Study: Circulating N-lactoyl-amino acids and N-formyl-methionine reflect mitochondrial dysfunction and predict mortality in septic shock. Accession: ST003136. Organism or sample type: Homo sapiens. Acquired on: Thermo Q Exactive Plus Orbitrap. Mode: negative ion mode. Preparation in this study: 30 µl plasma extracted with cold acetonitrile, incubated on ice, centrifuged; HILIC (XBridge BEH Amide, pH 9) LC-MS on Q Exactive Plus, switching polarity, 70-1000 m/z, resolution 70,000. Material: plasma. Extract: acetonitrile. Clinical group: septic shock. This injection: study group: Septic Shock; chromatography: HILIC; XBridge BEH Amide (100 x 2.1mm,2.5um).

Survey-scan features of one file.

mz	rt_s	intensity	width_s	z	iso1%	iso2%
325.065	259	2.5e5	7	-	-	-
217.052	259	2.1e5	10	-	-	-
580.112	259	2.0e5	5	-	-	-
253.108	259	1.9e5	6	-	-	-
244.059	259	1.9e5	6	-	-	-
220.062	259	1.6e5	10	-	-	-
363.105	259	1.5e5	7	-	-	-
183.041	259	1.3e5	7	-	-	-
119.030	259	1.2e5	4	-	-	-
175.097	259	1.2e5	5	-	-	-
279.039	259	1.0e5	6	-	-	-
347.047	259	9.3e4	7	-	-	-
159.030	259	8.1e4	5	-	-	-
327.044	259	6.6e4	6	-	-	-
294.113	259	5.1e4	7	-	-	-
119.078	259	5.0e4	19	-	-	-
139.014	259	4.0e4	5	-	-	-
239.129	259	4.0e4	10	-	-	-
140.035	259	3.9e4	29	-	-	-
487.132	260	6.7e5	6	1	23	-
306.058	260	4.7e5	6	-	-	-
574.092	260	4.5e5	6	1	29	-
212.002	260	4.0e5	7	-	-	-
200.104	260	3.6e5	11	-	-	-
372.076	260	2.3e5	5	-	-	-
327.024	260	1.8e5	7	-	-	-
394.029	260	1.6e5	6	-	-	-
251.114	260	1.5e5	5	-	-	-
379.034	260	1.5e5	5	-	-	-
416.010	260	1.1e5	8	-	-	-
183.006	260	1.0e5	7	-	-	-
110.025	260	1.0e5	17	-	-	-
368.049	260	9.8e4	6	-	-	-
199.097	260	9.8e4	6	-	-	-
407.069	260	6.7e4	10	-	-	-
430.005	260	6.3e4	5	-	-	-
360.998	260	5.0e4	6	-	-	-
329.021	260	4.9e4	6	-	-	-
342.987	260	4.5e4	5	-	-	-
227.202	260	4.4e4	30	-	-	-
498.014	260	4.3e4	6	-	-	-
217.976	260	4.0e4	7	-	-	-
325.096	261	6.1e5	12	1	13	-
427.085	261	5.8e5	5	1	20	-
350.039	261	3.6e5	7	-	-	-
384.080	261	3.0e5	5	1	24	-
412.039	261	2.6e5	7	1	15	-
269.035	261	2.6e5	8	-	-	-
124.023	261	2.5e5	7	-	-	-
449.067	261	1.8e5	5	-	-	-
271.032	261	1.8e5	8	-	-	-
168.012	261	1.8e5	7	-	-	-
567.317	261	1.4e5	13	1	36	-
410.060	261	1.3e5	6	-	-	-
539.250	261	1.2e5	10	1	36	-
491.056	261	8.3e4	5	-	-	-
434.021	261	7.6e4	10	-	-	-
227.044	261	7.5e4	6	-	-	-
175.018	261	6.5e4	4	-	-	-
527.213	261	6.0e4	6	-	-	-
98.007	261	4.8e4	6	-	-	-
235.056	261	4.3e4	8	-	-	-
103.004	262	9.0e5	7	-	-	-
140.010	262	8.3e5	8	-	-	-
139.026	262	3.8e5	8	-	-	-
254.080	262	3.4e5	5	-	-	-
389.021	262	3.0e5	6	-	-	-
184.013	262	2.6e5	8	-	-	-
97.005	262	2.2e5	10	-	-	-
96.021	262	2.2e5	10	-	-	-
244.083	262	2.1e5	5	-	-	-
367.039	262	1.1e5	6	-	-	-
256.077	262	1.1e5	5	-	-	-
109.041	262	9.4e4	52	-	-	-
112.999	262	9.0e4	40	-	-	-
131.071	262	6.3e4	20	-	-	-
300.952	262	6.2e4	6	-	-	-
222.013	262	4.8e4	5	-	-	-
161.009	262	4.6e4	30	-	-	-
304.067	262	4.4e4	8	-	-	-
203.092	262	4.4e4	13	-	-	-
219.066	262	4.0e4	7	-	-	-
417.213	262	3.9e4	10	-	-	-
146.046	264	8.7e5	5	-	-	-
244.094	264	7.2e5	7	1	10	-
613.359	264	5.0e5	6	1	38	-
154.062	264	3.8e5	7	-	-	-
240.975	264	2.1e5	10	-	-	-
247.063	264	1.6e5	6	-	-	-
265.019	264	1.2e5	10	-	-	-
325.040	264	9.2e4	5	-	-	-
197.057	264	9.0e4	6	-	-	-
207.087	264	8.1e4	5	-	-	-
347.022	264	6.2e4	10	-	-	-
217.108	264	5.3e4	8	-	-	-
369.004	264	4.9e4	7	-	-	-
446.980	264	4.9e4	5	-	-	-
157.062	264	4.4e4	17	-	-	-
122.000	264	4.1e4	8	-	-	-
322.977	264	4.1e4	8	-	-	-
